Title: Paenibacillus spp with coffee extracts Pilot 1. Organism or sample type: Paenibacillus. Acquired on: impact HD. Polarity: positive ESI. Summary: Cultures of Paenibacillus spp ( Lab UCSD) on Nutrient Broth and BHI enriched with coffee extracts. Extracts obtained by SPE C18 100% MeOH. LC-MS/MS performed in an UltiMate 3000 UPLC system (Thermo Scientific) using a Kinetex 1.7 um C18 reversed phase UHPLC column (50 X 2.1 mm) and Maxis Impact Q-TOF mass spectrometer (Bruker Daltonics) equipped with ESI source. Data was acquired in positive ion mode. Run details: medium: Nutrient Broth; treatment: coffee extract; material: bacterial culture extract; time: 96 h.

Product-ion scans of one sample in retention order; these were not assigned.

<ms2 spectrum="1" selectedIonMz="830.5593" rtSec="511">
<mz_values>685.435 686.439 753.262 767.532 767.778 768.029 768.277 789.789 790.045 794.785 796.798 802.888 803.224 803.553 803.888 804.226 804.558 811.065 811.314 811.559 811.817 815.311 826.570 826.819 827.075 827.554 827.800 830.557</mz_values>
<intensity_values>0.637 0.098 0.070 0.086 0.128 0.142 0.084 0.075 0.093 0.072 0.094 0.781 1.000 0.706 0.612 0.396 0.118 0.069 0.102 0.116 0.108 0.095 0.097 0.113 0.077 0.117 0.071 0.141</intensity_values>
</ms2>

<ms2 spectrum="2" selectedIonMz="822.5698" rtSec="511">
<mz_values>158.126 685.437 686.442 753.021 767.775 768.029 778.788 779.039 782.039 782.292 782.541 782.788 783.037 783.288 783.530 802.888 803.223 803.556 803.893 804.224 804.558 819.557 819.801 820.051 820.304 820.556 820.802 822.569</mz_values>
<intensity_values>0.067 0.058 0.028 0.022 0.024 0.020 0.028 0.024 0.023 0.051 0.037 0.032 0.021 0.023 0.022 0.273 0.358 0.165 0.110 0.055 0.026 0.055 0.101 0.084 0.063 0.033 0.020 1.000</intensity_values>
</ms2>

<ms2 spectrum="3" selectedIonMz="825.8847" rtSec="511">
<mz_values>768.029 782.291 782.544 802.888 803.222 803.555 803.890 804.226 804.557 821.899 822.234 822.568 822.827 822.904 823.059 823.239 823.571 823.909</mz_values>
<intensity_values>0.023 0.035 0.034 0.300 0.359 0.241 0.124 0.046 0.026 0.059 0.671 1.000 0.021 0.714 0.022 0.374 0.183 0.054</intensity_values>
</ms2>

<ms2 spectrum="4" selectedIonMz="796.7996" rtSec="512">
<mz_values>438.282 467.303 525.348 753.019 753.270 753.518 753.769 754.023 754.266 758.009 778.538 778.784 779.035 779.287 782.289 782.540 782.794 793.051 793.299 793.547 793.799 794.037 794.287 794.536 794.785 795.036 795.289 796.801</mz_values>
<intensity_values>0.126 0.112 0.111 0.412 0.616 0.574 0.440 0.213 0.109 0.105 0.128 0.151 0.169 0.117 0.168 0.134 0.112 0.136 0.268 0.390 0.180 0.393 0.556 0.713 0.410 0.321 0.167 1.000</intensity_values>
</ms2>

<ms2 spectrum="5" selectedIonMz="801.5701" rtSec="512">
<mz_values>409.259 438.279 447.285 467.303 496.324 525.347 753.017 753.269 753.521 757.515 757.758 767.533 767.779 768.033 768.288 778.786 782.040 782.294 782.543 782.796 783.042 783.527 783.779 797.799 798.042 798.276 798.545 798.790</mz_values>
<intensity_values>0.345 0.232 0.266 0.313 0.398 0.265 0.427 0.497 0.519 0.234 0.233 0.265 0.516 0.390 0.247 0.292 0.374 0.570 1.000 0.344 0.446 0.265 0.362 0.529 0.373 0.365 0.458 0.238</intensity_values>
</ms2>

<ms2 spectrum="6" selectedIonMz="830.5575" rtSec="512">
<mz_values>685.440 686.440 753.516 767.780 768.034 768.281 782.295 783.276 783.784 784.030 789.796 802.890 803.222 803.558 803.893 804.229 804.562 811.313 811.557 811.810 812.062 812.554 815.322 815.557 826.568 826.820 827.070 830.561</mz_values>
<intensity_values>0.406 0.096 0.070 0.119 0.077 0.073 0.113 0.104 0.064 0.066 0.132 0.843 1.000 0.722 0.490 0.390 0.091 0.118 0.077 0.087 0.093 0.091 0.064 0.069 0.089 0.142 0.075 0.151</intensity_values>
</ms2>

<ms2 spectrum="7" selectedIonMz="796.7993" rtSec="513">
<mz_values>467.304 525.346 641.433 753.018 753.270 753.519 753.768 754.015 768.032 778.784 779.034 779.289 782.040 782.289 782.543 782.794 783.283 793.049 793.299 793.549 793.794 794.042 794.286 794.535 794.786 795.036 795.283 796.800</mz_values>
<intensity_values>0.094 0.094 0.090 0.339 0.464 0.556 0.243 0.296 0.091 0.152 0.167 0.129 0.107 0.157 0.208 0.128 0.090 0.133 0.317 0.390 0.252 0.263 0.555 0.679 0.384 0.287 0.215 1.000</intensity_values>
</ms2>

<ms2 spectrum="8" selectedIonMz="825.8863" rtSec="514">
<mz_values>782.045 782.291 782.537 802.888 803.221 803.557 803.890 804.224 821.898 822.234 822.570 822.818 822.905 823.059 823.238 823.574 823.910 824.240</mz_values>
<intensity_values>0.020 0.027 0.034 0.253 0.320 0.226 0.088 0.048 0.059 0.674 1.000 0.021 0.713 0.025 0.365 0.171 0.048 0.024</intensity_values>
</ms2>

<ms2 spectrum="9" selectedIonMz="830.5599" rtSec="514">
<mz_values>685.436 686.443 753.266 767.786 768.030 783.286 789.793 790.047 794.531 795.033 796.799 802.890 803.222 803.558 803.889 804.227 804.551 811.307 811.556 811.813 812.552 826.322 826.570 826.818 827.068 827.310 827.559 830.564</mz_values>
<intensity_values>0.273 0.071 0.083 0.100 0.123 0.063 0.097 0.063 0.076 0.065 0.071 0.695 1.000 0.610 0.469 0.314 0.137 0.130 0.098 0.130 0.065 0.063 0.095 0.139 0.075 0.060 0.113 0.204</intensity_values>
</ms2>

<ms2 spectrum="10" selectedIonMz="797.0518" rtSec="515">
<mz_values>186.099 409.257 467.306 496.326 525.350 753.018 753.268 753.517 753.773 754.018 778.537 778.784 779.040 779.285 782.289 782.542 782.793 793.299 793.550 793.800 794.041 794.288 794.537 794.788 795.034 795.290 795.537 797.053</mz_values>
<intensity_values>0.104 0.113 0.110 0.123 0.103 0.488 0.635 0.415 0.447 0.189 0.130 0.174 0.218 0.127 0.203 0.164 0.113 0.167 0.287 0.170 0.337 0.534 0.713 0.400 0.319 0.190 0.183 1.000</intensity_values>
</ms2>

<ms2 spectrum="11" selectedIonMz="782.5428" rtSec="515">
<mz_values>728.496 753.015 753.266 757.522 758.527 761.762 764.024 764.271 764.522 764.780 765.516 767.272 767.526 767.781 768.032 768.277 768.532 768.775 769.022 778.531 778.787 779.038 779.289 779.533 779.786 780.033 780.279 782.539</mz_values>
<intensity_values>0.061 0.071 0.105 0.063 0.059 0.117 0.073 0.146 0.154 0.095 0.063 0.064 0.503 0.642 0.576 0.274 0.231 0.079 0.056 0.157 0.516 0.799 0.530 0.335 0.135 0.172 0.076 1.000</intensity_values>
</ms2>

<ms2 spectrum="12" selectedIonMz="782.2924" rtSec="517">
<mz_values>583.392 739.510 753.028 753.265 753.519 758.005 758.521 762.261 764.025 764.274 764.525 764.769 767.528 767.782 768.031 768.284 768.529 768.776 778.535 778.787 778.869 779.038 779.291 779.538 779.777 780.031 780.277 782.290</mz_values>
<intensity_values>0.075 0.058 0.053 0.083 0.071 0.060 0.057 0.057 0.053 0.092 0.110 0.070 0.361 0.670 0.523 0.350 0.174 0.060 0.324 0.876 0.081 0.716 0.521 0.344 0.168 0.057 0.070 1.000</intensity_values>
</ms2>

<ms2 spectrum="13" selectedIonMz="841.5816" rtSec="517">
<mz_values>794.287 794.538 796.549 796.797 797.056 797.306 797.557 798.044 802.883 803.221 803.560 820.305 821.564 821.893 822.236 822.574 822.905 823.238 823.574 825.819 826.323 826.571 837.576 837.832 837.917 838.251 838.581 841.585</mz_values>
<intensity_values>0.081 0.151 0.178 0.226 0.206 0.151 0.108 0.075 0.132 0.153 0.119 0.072 0.130 0.165 0.644 0.631 0.380 0.239 0.080 0.080 0.096 0.087 0.317 0.113 0.380 0.167 0.085 1.000</intensity_values>
</ms2>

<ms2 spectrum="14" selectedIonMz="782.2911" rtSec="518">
<mz_values>116.109 554.369 753.273 753.521 761.752 762.009 764.030 764.278 764.526 764.776 765.019 767.529 767.782 768.028 768.284 768.541 768.783 769.028 778.538 778.788 778.878 779.040 779.283 779.537 779.785 780.034 780.287 782.291</mz_values>
<intensity_values>0.054 0.054 0.076 0.076 0.085 0.065 0.082 0.150 0.142 0.054 0.058 0.319 0.485 0.493 0.248 0.121 0.077 0.070 0.297 0.606 0.054 0.731 0.429 0.298 0.145 0.101 0.068 1.000</intensity_values>
</ms2>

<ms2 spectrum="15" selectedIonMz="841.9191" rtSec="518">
<mz_values>753.269 753.524 768.034 794.289 794.539 796.548 796.802 797.050 797.299 797.550 797.799 802.887 803.224 803.560 820.061 821.554 821.908 822.235 822.569 822.905 823.238 823.574 826.073 826.318 837.916 838.257 838.579 841.918</mz_values>
<intensity_values>0.063 0.087 0.060 0.078 0.078 0.110 0.206 0.228 0.112 0.068 0.067 0.114 0.078 0.086 0.061 0.065 0.139 0.525 0.677 0.402 0.220 0.118 0.055 0.047 0.100 0.127 0.109 1.000</intensity_values>
</ms2>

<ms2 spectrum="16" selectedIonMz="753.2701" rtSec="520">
<mz_values>88.073 380.232 409.258 415.932 447.286 467.305 474.307 493.327 496.327 512.671 525.346 525.854 554.368 554.874 583.395 612.411 641.433 641.936 670.462 685.439 686.442 737.508 750.510 750.754 751.004 751.255 751.496 753.270</mz_values>
<intensity_values>0.026 0.023 0.022 0.031 0.019 0.026 0.016 0.019 0.018 0.016 0.022 0.019 0.024 0.019 0.018 0.019 0.023 0.019 0.017 0.148 0.077 0.019 0.061 0.054 0.058 0.017 0.024 1.000</intensity_values>
</ms2>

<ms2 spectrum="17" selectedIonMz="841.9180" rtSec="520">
<mz_values>438.285 753.517 754.276 767.775 768.024 794.540 795.031 796.554 796.804 797.055 797.302 801.053 802.883 803.217 803.557 821.558 821.899 822.236 822.570 822.905 823.241 823.566 826.320 837.581 837.912 838.247 838.575 841.916</mz_values>
<intensity_values>0.041 0.051 0.051 0.041 0.045 0.039 0.042 0.088 0.130 0.155 0.078 0.056 0.042 0.053 0.055 0.057 0.049 0.396 0.500 0.299 0.164 0.078 0.045 0.048 0.087 0.082 0.070 1.000</intensity_values>
</ms2>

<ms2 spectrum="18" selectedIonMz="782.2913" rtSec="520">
<mz_values>435.278 467.303 551.367 739.508 753.017 753.268 753.513 761.763 764.020 764.283 764.535 764.783 767.528 767.783 768.031 768.284 768.535 768.772 778.536 778.789 779.037 779.287 779.533 779.781 779.921 780.030 780.284 782.290</mz_values>
<intensity_values>0.062 0.055 0.053 0.065 0.068 0.060 0.056 0.059 0.062 0.163 0.132 0.090 0.421 0.438 0.586 0.319 0.093 0.091 0.299 0.800 0.754 0.499 0.276 0.195 0.056 0.053 0.060 1.000</intensity_values>
</ms2>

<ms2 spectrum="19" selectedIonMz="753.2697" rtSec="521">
<mz_values>88.073 396.918 409.256 435.278 438.279 438.784 447.285 454.958 467.306 474.307 493.326 525.351 554.369 583.391 612.411 641.429 670.461 685.437 686.441 699.974 737.501 750.501 750.758 751.005 751.257 751.506 751.746 753.269</mz_values>
<intensity_values>0.020 0.015 0.023 0.018 0.015 0.015 0.018 0.014 0.016 0.015 0.018 0.017 0.025 0.017 0.015 0.030 0.025 0.159 0.065 0.015 0.023 0.056 0.056 0.052 0.043 0.023 0.015 1.000</intensity_values>
</ms2>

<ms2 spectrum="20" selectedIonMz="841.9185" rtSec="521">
<mz_values>767.783 794.538 794.784 795.031 796.553 796.798 797.049 797.302 797.553 802.888 803.224 803.560 804.301 812.556 819.803 820.307 821.563 821.898 822.237 822.568 822.904 823.240 823.566 826.313 837.911 838.252 838.591 841.919</mz_values>
<intensity_values>0.056 0.063 0.041 0.047 0.118 0.106 0.143 0.085 0.060 0.044 0.047 0.053 0.039 0.047 0.046 0.039 0.049 0.052 0.345 0.466 0.266 0.175 0.089 0.043 0.053 0.074 0.045 1.000</intensity_values>
</ms2>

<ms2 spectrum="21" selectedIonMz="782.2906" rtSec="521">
<mz_values>583.392 612.412 728.495 739.498 739.747 753.020 753.264 753.517 753.768 758.519 764.274 764.524 764.783 767.526 767.781 768.031 768.280 768.528 778.535 778.786 778.911 779.034 779.285 779.534 779.791 780.031 780.274 782.290</mz_values>
<intensity_values>0.048 0.052 0.048 0.074 0.062 0.050 0.094 0.055 0.048 0.097 0.120 0.088 0.065 0.272 0.463 0.424 0.310 0.184 0.377 0.688 0.061 0.632 0.435 0.251 0.121 0.108 0.059 1.000</intensity_values>
</ms2>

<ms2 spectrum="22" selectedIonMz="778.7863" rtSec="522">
<mz_values>116.111 513.002 559.516 583.391 583.899 670.461 699.469 728.997 753.765 757.525 758.010 758.522 762.021 762.256 764.028 764.272 764.518 767.530 767.781 768.026 775.031 775.283 776.029 776.270 776.524 776.763 777.024 778.784</mz_values>
<intensity_values>0.071 0.073 0.082 0.096 0.068 0.073 0.075 0.069 0.069 0.092 0.077 0.117 0.068 0.121 0.088 0.155 0.106 0.146 0.156 0.092 0.091 0.088 0.118 0.229 0.177 0.162 0.098 1.000</intensity_values>
</ms2>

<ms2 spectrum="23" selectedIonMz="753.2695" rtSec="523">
<mz_values>88.072 380.237 409.261 438.279 438.787 467.310 473.978 496.325 525.345 525.855 532.349 554.372 583.387 612.410 641.937 670.959 685.436 686.444 687.441 739.510 750.306 750.505 750.693 750.756 751.005 751.256 751.510 753.269</mz_values>
<intensity_values>0.017 0.020 0.021 0.022 0.021 0.024 0.020 0.018 0.023 0.020 0.018 0.021 0.025 0.020 0.024 0.017 0.173 0.073 0.026 0.025 0.017 0.033 0.017 0.074 0.049 0.027 0.036 1.000</intensity_values>
</ms2>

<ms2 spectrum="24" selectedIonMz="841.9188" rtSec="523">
<mz_values>496.325 753.020 753.265 753.521 768.027 794.781 796.549 796.803 797.047 797.307 797.549 800.806 801.053 803.221 820.052 821.906 822.238 822.568 822.901 823.237 823.564 826.315 826.570 837.575 837.913 838.245 838.580 841.917</mz_values>
<intensity_values>0.035 0.040 0.035 0.035 0.039 0.039 0.115 0.131 0.140 0.107 0.076 0.042 0.037 0.038 0.036 0.052 0.411 0.490 0.337 0.126 0.061 0.055 0.040 0.048 0.082 0.064 0.059 1.000</intensity_values>
</ms2>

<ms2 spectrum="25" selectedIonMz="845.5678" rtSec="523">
<mz_values>685.436 686.436 768.027 796.796 797.304 802.883 803.220 803.555 821.562 821.897 822.235 822.572 822.905 823.238 823.571 825.819 826.314 826.571 841.583 841.813 841.917 842.068 842.252 842.585 842.922 843.254 843.583 845.571</mz_values>
<intensity_values>0.141 0.059 0.038 0.039 0.041 0.050 0.061 0.071 0.058 0.056 0.575 0.620 0.500 0.216 0.081 0.039 0.044 0.042 0.313 0.039 1.000 0.038 0.856 0.433 0.233 0.062 0.040 0.110</intensity_values>
</ms2>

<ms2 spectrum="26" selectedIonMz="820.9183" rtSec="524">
<mz_values>158.125 467.305 496.827 525.350 554.371 685.437 753.266 778.534 778.785 779.040 782.039 782.291 782.545 783.036 796.545 796.804 797.049 797.314 801.052 802.887 803.223 803.553 803.892 817.557 818.560 818.815 819.066 819.319</mz_values>
<intensity_values>0.339 0.268 0.269 0.279 0.250 0.339 0.353 0.234 0.417 0.436 0.309 0.560 0.247 0.266 0.248 0.414 0.323 0.333 0.250 1.000 0.764 0.768 0.338 0.385 0.322 0.339 0.410 0.322</intensity_values>
</ms2>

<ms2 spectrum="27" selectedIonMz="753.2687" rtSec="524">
<mz_values>88.072 117.057 175.107 186.097 409.258 409.760 435.274 438.278 467.305 473.973 525.345 554.366 583.395 583.890 670.457 685.439 686.436 687.440 699.987 739.500 750.505 750.753 751.003 751.111 751.258 751.498 751.749 753.268</mz_values>
<intensity_values>0.027 0.017 0.017 0.017 0.032 0.019 0.017 0.029 0.016 0.020 0.031 0.027 0.024 0.021 0.022 0.123 0.072 0.031 0.024 0.017 0.053 0.073 0.053 0.017 0.046 0.027 0.027 1.000</intensity_values>
</ms2>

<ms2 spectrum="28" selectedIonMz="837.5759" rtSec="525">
<mz_values>467.301 554.362 685.436 686.442 753.271 793.295 794.037 794.290 794.533 794.792 796.545 796.798 797.045 797.307 797.551 815.547 819.550 819.806 820.300 822.572 833.564 833.828 834.064 834.315 834.561 834.813 835.070 837.577</mz_values>
<intensity_values>0.080 0.076 0.470 0.256 0.135 0.125 0.119 0.099 0.151 0.132 0.241 0.310 0.349 0.176 0.153 0.077 0.098 0.157 0.098 0.078 0.086 0.083 0.202 0.231 0.131 0.130 0.128 1.000</intensity_values>
</ms2>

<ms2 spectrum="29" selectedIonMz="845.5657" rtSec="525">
<mz_values>685.437 686.439 767.776 768.034 796.804 802.890 803.219 821.563 821.898 822.237 822.572 822.905 823.239 823.574 823.906 826.075 826.565 841.582 841.814 841.917 842.067 842.252 842.328 842.586 842.919 843.266 843.552 845.573</mz_values>
<intensity_values>0.132 0.048 0.035 0.040 0.052 0.038 0.080 0.037 0.061 0.629 0.633 0.396 0.205 0.090 0.060 0.055 0.046 0.412 0.046 1.000 0.045 0.845 0.051 0.509 0.257 0.077 0.051 0.073</intensity_values>
</ms2>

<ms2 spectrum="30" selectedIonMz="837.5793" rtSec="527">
<mz_values>467.296 685.438 686.441 753.270 753.520 767.791 794.038 794.293 794.540 794.785 796.554 796.809 797.051 797.303 797.541 797.809 812.558 819.552 819.802 820.052 833.832 834.061 834.323 834.561 834.822 835.062 835.558 837.581</mz_values>
<intensity_values>0.077 0.426 0.224 0.101 0.072 0.075 0.093 0.139 0.081 0.099 0.212 0.267 0.273 0.174 0.073 0.093 0.076 0.146 0.173 0.142 0.087 0.169 0.182 0.195 0.108 0.073 0.076 1.000</intensity_values>
</ms2>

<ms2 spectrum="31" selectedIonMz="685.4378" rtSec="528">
<mz_values>519.257 685.438</mz_values>
<intensity_values>0.006 1.000</intensity_values>
</ms2>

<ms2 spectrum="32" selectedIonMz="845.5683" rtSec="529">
<mz_values>685.435 753.269 767.775 796.540 796.801 797.061 801.045 803.225 803.555 804.307 821.898 822.236 822.570 822.904 823.242 823.575 826.321 829.823 841.582 841.919 842.061 842.253 842.584 842.920 843.267 843.589 843.799 845.573</mz_values>
<intensity_values>0.070 0.027 0.028 0.027 0.046 0.037 0.030 0.031 0.035 0.048 0.037 0.533 0.671 0.414 0.240 0.071 0.042 0.033 0.349 1.000 0.031 0.963 0.499 0.179 0.066 0.028 0.035 0.073</intensity_values>
</ms2>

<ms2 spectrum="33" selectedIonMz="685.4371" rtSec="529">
<mz_values>685.437</mz_values>
<intensity_values>1.000</intensity_values>
</ms2>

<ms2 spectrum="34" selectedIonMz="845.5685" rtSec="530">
<mz_values>685.434 686.447 767.770 796.792 803.224 804.554 821.893 822.236 822.571 822.904 823.238 823.569 823.904 825.822 826.070 826.315 826.570 841.582 841.754 841.917 842.071 842.251 842.584 842.921 843.061 843.259 843.548 845.568</mz_values>
<intensity_values>0.097 0.023 0.033 0.025 0.031 0.031 0.033 0.507 0.670 0.427 0.208 0.097 0.041 0.026 0.030 0.030 0.026 0.311 0.024 1.000 0.034 0.988 0.467 0.184 0.026 0.086 0.048 0.064</intensity_values>
</ms2>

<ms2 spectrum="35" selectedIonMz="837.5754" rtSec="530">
<mz_values>438.283 447.287 685.435 686.435 753.763 793.292 794.292 794.534 794.784 795.542 796.553 796.802 797.049 797.301 797.546 797.795 818.817 819.555 819.803 820.301 820.555 833.824 834.069 834.316 834.565 834.812 835.069 837.582</mz_values>
<intensity_values>0.097 0.080 0.377 0.197 0.079 0.158 0.107 0.155 0.109 0.081 0.119 0.319 0.252 0.204 0.101 0.122 0.140 0.098 0.152 0.174 0.087 0.103 0.127 0.205 0.258 0.143 0.080 1.000</intensity_values>
</ms2>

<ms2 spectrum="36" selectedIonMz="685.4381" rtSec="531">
<mz_values>519.253 685.437</mz_values>
<intensity_values>0.007 1.000</intensity_values>
</ms2>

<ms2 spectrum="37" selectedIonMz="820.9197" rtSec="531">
<mz_values>158.126 409.260 438.280 447.286 467.301 496.330 753.267 778.788 779.039 782.046 782.290 782.536 782.792 783.527 796.555 796.804 797.052 797.304 801.049 802.888 803.219 803.557 804.315 817.555 818.560 818.816 819.070 819.318</mz_values>
<intensity_values>0.601 0.679 0.709 0.572 0.678 0.461 0.480 0.542 0.586 0.517 0.984 0.730 0.494 0.653 0.392 0.703 0.657 0.483 0.427 0.562 1.000 0.517 0.488 0.511 0.484 0.648 0.583 0.478</intensity_values>
</ms2>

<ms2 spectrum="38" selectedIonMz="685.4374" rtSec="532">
<mz_values>186.970 685.437</mz_values>
<intensity_values>0.006 1.000</intensity_values>
</ms2>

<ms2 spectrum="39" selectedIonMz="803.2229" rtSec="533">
<mz_values>467.299 753.020 753.271 753.516 754.025 764.271 767.529 767.782 768.033 768.277 768.531 779.033 782.037 782.291 782.541 782.790 783.047 783.280 783.532 783.777 784.034 789.794 800.542 800.797 801.055 801.299 801.543 803.221</mz_values>
<intensity_values>0.034 0.032 0.040 0.036 0.036 0.038 0.103 0.135 0.122 0.094 0.044 0.036 0.044 0.109 0.114 0.096 0.048 0.070 0.059 0.057 0.041 0.034 0.097 0.127 0.093 0.141 0.077 1.000</intensity_values>
</ms2>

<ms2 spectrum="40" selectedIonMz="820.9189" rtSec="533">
<mz_values>158.125 380.238 409.258 438.281 467.304 496.325 525.344 525.849 753.514 767.525 768.035 778.789 779.040 779.286 782.040 782.288 782.542 783.038 783.528 796.804 797.051 802.888 803.220 817.558 818.558 818.813 819.065 819.315</mz_values>
<intensity_values>0.604 0.409 0.491 0.530 0.594 0.596 0.524 0.417 0.656 0.417 0.409 0.532 0.587 0.542 0.607 0.739 1.000 0.443 0.582 0.514 0.817 0.629 0.548 0.411 0.614 0.674 0.758 0.493</intensity_values>
</ms2>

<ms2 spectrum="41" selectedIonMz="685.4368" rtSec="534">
<mz_values>519.260 685.436</mz_values>
<intensity_values>0.009 1.000</intensity_values>
</ms2>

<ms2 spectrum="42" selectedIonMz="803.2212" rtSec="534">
<mz_values>467.305 525.342 753.274 753.515 761.758 767.522 767.780 768.034 768.284 782.040 782.284 782.538 782.791 783.036 783.286 783.530 783.777 784.030 789.791 790.297 799.518 800.019 800.544 800.799 801.046 801.299 801.551 803.219</mz_values>
<intensity_values>0.047 0.047 0.113 0.062 0.055 0.073 0.142 0.118 0.052 0.059 0.163 0.263 0.164 0.104 0.134 0.104 0.049 0.098 0.060 0.050 0.076 0.056 0.156 0.256 0.266 0.124 0.144 1.000</intensity_values>
</ms2>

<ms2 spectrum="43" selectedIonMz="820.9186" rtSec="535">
<mz_values>158.125 175.106 409.259 438.279 467.304 496.323 525.344 641.432 753.771 768.027 778.527 778.786 779.033 779.290 782.040 782.291 782.541 782.789 783.282 783.527 796.804 797.049 797.297 797.549 803.220 818.554 818.816 819.064</mz_values>
<intensity_values>0.651 0.375 0.523 0.561 0.395 0.548 0.394 0.497 0.373 0.409 0.397 0.597 0.419 0.357 0.626 1.000 0.585 0.470 0.435 0.565 0.606 0.444 0.460 0.389 0.365 0.479 0.412 0.603</intensity_values>
</ms2>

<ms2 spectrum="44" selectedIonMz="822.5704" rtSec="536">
<mz_values>158.125 409.259 438.283 467.302 496.325 505.329 525.345 554.369 778.785 779.040 782.038 782.289 782.542 783.041 783.527 804.311 804.553 818.812 819.065 819.316 819.557 819.804 820.054 820.304 820.554 820.805 821.049 822.570</mz_values>
<intensity_values>0.013 0.013 0.019 0.015 0.012 0.010 0.013 0.011 0.013 0.014 0.026 0.024 0.023 0.015 0.011 0.010 0.010 0.012 0.012 0.010 0.027 0.034 0.041 0.043 0.029 0.013 0.012 1.000</intensity_values>
</ms2>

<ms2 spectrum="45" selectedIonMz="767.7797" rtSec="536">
<mz_values>409.255 415.929 435.278 467.302 525.346 554.367 554.875 670.459 685.436 686.441 687.442 728.745 750.500 753.016 753.267 753.517 753.771 754.021 754.267 764.273 764.522 764.778 765.020 765.265 765.512 765.763 766.017 767.778</mz_values>
<intensity_values>0.028 0.035 0.032 0.041 0.021 0.031 0.034 0.023 0.225 0.078 0.031 0.023 0.028 0.123 0.177 0.179 0.130 0.025 0.026 0.068 0.124 0.070 0.044 0.058 0.046 0.030 0.022 1.000</intensity_values>
</ms2>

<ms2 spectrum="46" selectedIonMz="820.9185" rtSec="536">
<mz_values>158.124 175.106 380.235 409.260 438.281 467.301 496.328 525.341 753.520 767.788 778.532 779.031 779.284 782.040 782.286 782.539 782.790 783.036 783.278 796.804 797.052 797.302 797.549 804.557 818.561 818.809 819.063 819.313</mz_values>
<intensity_values>0.450 0.347 0.364 0.463 0.566 0.403 0.390 0.424 0.477 0.395 0.343 0.618 0.403 0.415 1.000 0.521 0.569 0.451 0.516 0.497 0.704 0.401 0.359 0.494 0.573 0.421 0.584 0.385</intensity_values>
</ms2>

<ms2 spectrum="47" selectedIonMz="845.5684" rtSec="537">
<mz_values>685.439 686.444 782.541 796.798 801.298 804.055 804.811 808.794 809.296 822.235 822.568 822.904 823.241 823.572 823.895 826.069 826.320 826.573 830.062 830.561 841.581 841.916 842.250 842.588 842.921 843.254 843.562 845.571</mz_values>
<intensity_values>0.049 0.021 0.028 0.022 0.021 0.022 0.025 0.020 0.028 0.478 0.562 0.450 0.183 0.076 0.020 0.036 0.025 0.032 0.024 0.022 0.312 1.000 0.835 0.520 0.200 0.112 0.023 0.075</intensity_values>
</ms2>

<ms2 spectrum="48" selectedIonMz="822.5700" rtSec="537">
<mz_values>380.235 409.261 438.281 447.284 467.304 496.325 525.346 767.777 778.784 779.035 779.284 782.039 782.291 782.542 782.789 783.040 783.528 803.218 804.552 819.065 819.314 819.556 819.803 820.055 820.303 820.555 820.805 822.569</mz_values>
<intensity_values>0.010 0.010 0.013 0.012 0.016 0.012 0.014 0.012 0.017 0.016 0.011 0.011 0.027 0.023 0.018 0.009 0.010 0.010 0.010 0.011 0.010 0.026 0.036 0.046 0.027 0.025 0.013 1.000</intensity_values>
</ms2>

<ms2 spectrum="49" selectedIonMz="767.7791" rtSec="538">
<mz_values>102.092 117.057 409.258 467.299 473.977 496.328 554.365 612.416 641.432 670.950 685.439 686.440 728.990 753.017 753.267 753.519 753.774 754.019 754.268 764.031 764.276 764.523 764.774 765.019 765.263 765.520 765.763 767.778</mz_values>
<intensity_values>0.027 0.021 0.025 0.021 0.022 0.024 0.029 0.027 0.031 0.025 0.172 0.103 0.028 0.127 0.172 0.137 0.073 0.040 0.021 0.027 0.124 0.093 0.072 0.066 0.058 0.069 0.020 1.000</intensity_values>
</ms2>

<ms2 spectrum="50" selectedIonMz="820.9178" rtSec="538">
<mz_values>438.279 467.302 467.802 496.326 525.346 753.266 753.519 767.526 767.781 768.028 778.533 778.784 779.030 779.285 782.041 782.286 782.536 782.788 783.040 783.283 796.551 796.797 797.051 797.302 801.048 818.811 819.066 819.319</mz_values>
<intensity_values>0.552 0.595 0.469 0.420 0.433 0.483 0.535 0.527 0.453 0.448 0.469 0.957 0.636 0.503 0.856 1.000 0.842 0.636 0.442 0.568 0.485 0.790 0.707 0.664 0.494 0.440 0.557 0.616</intensity_values>
</ms2>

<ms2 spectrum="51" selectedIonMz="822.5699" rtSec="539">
<mz_values>158.125 380.234 409.260 438.278 447.291 496.325 525.346 583.894 612.411 767.778 778.780 779.037 779.292 782.034 782.288 782.543 782.795 783.029 783.282 783.526 819.067 819.554 819.807 820.054 820.301 820.551 820.804 822.570</mz_values>
<intensity_values>0.012 0.010 0.016 0.014 0.010 0.017 0.018 0.009 0.009 0.012 0.015 0.012 0.009 0.018 0.033 0.027 0.011 0.009 0.010 0.011 0.012 0.029 0.041 0.035 0.040 0.019 0.018 1.000</intensity_values>
</ms2>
